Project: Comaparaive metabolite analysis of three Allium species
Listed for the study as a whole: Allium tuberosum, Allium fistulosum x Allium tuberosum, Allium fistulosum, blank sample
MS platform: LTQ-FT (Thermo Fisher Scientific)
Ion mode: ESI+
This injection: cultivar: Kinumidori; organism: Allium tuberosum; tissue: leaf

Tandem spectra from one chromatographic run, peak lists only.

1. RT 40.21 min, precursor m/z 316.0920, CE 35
MAJOR: 261.090 273.161 297.371 298.074 | MINOR: 105.110 135.030 177.205 197.083 212.099 213.228 232.228 269.282 271.183 278.918 292.896 294.031 295.129 299.329

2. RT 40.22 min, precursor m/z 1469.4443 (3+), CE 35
MAJOR: 1143.107 1254.633 | MINOR: 1106.893

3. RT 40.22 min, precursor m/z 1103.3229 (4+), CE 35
MAJOR: 485.242 648.353 665.145 666.372 893.454 1044.533 1084.552 | MINOR: 486.211 487.238 608.256 647.314 834.373 971.616 1065.431 1085.590 1178.298 1376.544 1593.909

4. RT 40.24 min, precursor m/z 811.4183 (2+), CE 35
MAJOR: 679.789 680.626 736.603 737.544 | MINOR: 666.091 722.632 787.881 788.583 793.187 793.985 801.797 994.415 1065.546 1066.613 1164.517 1165.573 1221.573 1222.555

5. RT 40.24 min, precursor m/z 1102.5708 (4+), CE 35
MAJOR: 486.362 648.424 665.253 666.317 1044.421 1084.580 | MINOR: 339.262 391.277 485.350 487.329 505.120 608.555 647.316 746.427 892.417 893.258 971.236 989.346

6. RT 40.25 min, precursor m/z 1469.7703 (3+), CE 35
MAJOR: 1323.639 1431.881 1448.858 1678.463 | MINOR: 1586.953

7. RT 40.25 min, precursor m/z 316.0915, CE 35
MAJOR: 259.312 260.972 273.216 279.181 283.242 300.800 308.039 | MINOR: 108.145 123.092 217.832 249.189 251.077 269.824 273.863 275.109 280.003 287.947 289.035

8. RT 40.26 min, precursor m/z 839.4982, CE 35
MAJOR: 613.531 | MINOR: 521.470 539.570 559.364 595.533 729.388 810.751 811.357 812.156 821.439

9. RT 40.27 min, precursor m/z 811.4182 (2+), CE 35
MAJOR: 680.115 736.321 737.027 788.077 1164.539 | MINOR: 665.817 666.545 681.009 722.686 728.136 788.964 793.190 801.716 1065.480 1066.434 1165.545 1221.538 1222.520

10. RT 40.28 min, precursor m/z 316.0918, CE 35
MAJOR: 184.820 261.020 272.990 274.693 278.973 280.063 283.283 287.177 287.866 294.193 295.953 303.270 309.189 | MINOR: 145.969 189.160 200.177 260.315 286.080

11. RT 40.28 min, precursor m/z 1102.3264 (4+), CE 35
MAJOR: 485.359 647.361 648.418 665.310 666.408 1044.504 1084.411 | MINOR: 486.252 487.414 504.379 599.433 607.272 608.366 835.228 892.434 893.421 971.410 989.561

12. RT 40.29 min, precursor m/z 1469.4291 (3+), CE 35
MAJOR: 1174.390 1425.921 1448.185 1736.201 1851.989 | MINOR: 660.220 1436.647

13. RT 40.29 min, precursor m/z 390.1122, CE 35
MAJOR: 284.102 307.835 322.009 349.289 372.264 375.345 | MINOR: 124.957 163.803 164.979 234.093 285.161 344.379 353.652 367.209 371.197 375.992 380.800 388.136

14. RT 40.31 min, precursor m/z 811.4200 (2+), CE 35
MAJOR: 679.819 680.501 736.634 | MINOR: 666.096 722.459 723.198 737.624 787.861 788.611 793.254 801.677 994.451 1065.571 1066.506 1164.504 1165.567 1221.488 1222.516

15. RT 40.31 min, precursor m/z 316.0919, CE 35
MAJOR: 175.140 257.268 260.892 272.082 273.213 | MINOR: 243.144 248.125 259.231 264.924 270.005 278.928 279.819 283.052 287.026 287.997 298.284 299.189 302.819

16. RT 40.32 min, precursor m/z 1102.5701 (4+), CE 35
MAJOR: 486.343 648.434 665.379 666.308 1044.499 1084.658 | MINOR: 339.192 485.373 487.299 599.396 608.094 647.436 731.383 874.213 891.827 892.667 989.415 1074.340

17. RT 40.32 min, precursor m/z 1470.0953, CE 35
MAJOR: 1297.260 1434.488 1452.943

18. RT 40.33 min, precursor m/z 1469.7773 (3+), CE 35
MAJOR: 998.813 1091.158 1183.140 1353.970 1434.746 | MINOR: 735.346

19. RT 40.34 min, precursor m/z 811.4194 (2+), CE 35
MAJOR: 679.820 680.573 736.627 | MINOR: 666.086 722.681 727.722 737.556 788.103 789.045 793.437 801.735 994.375 1065.527 1066.543 1164.551 1165.598 1221.568 1222.575

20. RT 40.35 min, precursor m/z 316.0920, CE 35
MAJOR: 231.156 259.128 261.034 273.093 274.914 287.922 297.930 | MINOR: 134.160 189.032 222.162 236.734 244.911 263.033 265.110 276.737 293.834 298.941 307.774

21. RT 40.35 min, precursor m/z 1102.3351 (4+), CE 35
MAJOR: 485.296 486.230 648.343 665.315 666.312 1044.544 1084.599 | MINOR: 340.291 357.579 504.208 514.278 607.297 608.265 633.170 647.417 892.641 989.460 1074.568

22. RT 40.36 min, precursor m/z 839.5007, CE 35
MAJOR: 613.496 | MINOR: 521.547 539.467 559.131 595.473 803.545 810.770 811.579 821.528

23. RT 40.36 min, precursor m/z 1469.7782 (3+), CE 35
MAJOR: 1325.756 1423.214

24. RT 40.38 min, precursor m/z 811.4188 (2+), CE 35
MAJOR: 679.797 680.506 736.599 737.490 788.090 | MINOR: 666.051 722.643 727.718 789.125 793.230 794.008 801.704 1065.554 1066.547 1164.548 1165.537 1221.580 1222.564

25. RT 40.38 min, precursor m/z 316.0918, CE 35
MAJOR: 105.851 189.236 198.025 260.985 269.989 273.259 274.240 288.248 298.229 299.159 306.994 | MINOR: 119.909 259.009 260.147 271.227 292.946 297.045 308.321

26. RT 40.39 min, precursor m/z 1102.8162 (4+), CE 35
MAJOR: 485.436 486.302 648.191 665.453 666.430 1044.502 1084.603 | MINOR: 515.514 607.290 608.323 647.253 664.709 745.969 747.003 874.666 892.368 893.407 971.621

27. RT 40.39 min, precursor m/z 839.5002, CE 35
MAJOR: 613.512 | MINOR: 521.492 539.548 559.141 595.517 810.677 811.554 821.430

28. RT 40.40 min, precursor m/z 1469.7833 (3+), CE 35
MAJOR: 1267.546 1933.624

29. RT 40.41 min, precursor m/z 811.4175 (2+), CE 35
MAJOR: 680.076 736.591 737.542 788.063 | MINOR: 665.791 666.550 680.978 722.339 723.095 789.132 793.194 801.677 1065.465 1066.552 1164.517 1165.540 1221.539 1222.533

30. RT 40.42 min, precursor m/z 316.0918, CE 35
MAJOR: 261.046 272.929 283.298 288.115 297.349 298.215 | MINOR: 135.111 149.997 185.181 187.093 190.216 219.204 237.852 241.249 246.104 259.923 270.246 307.293
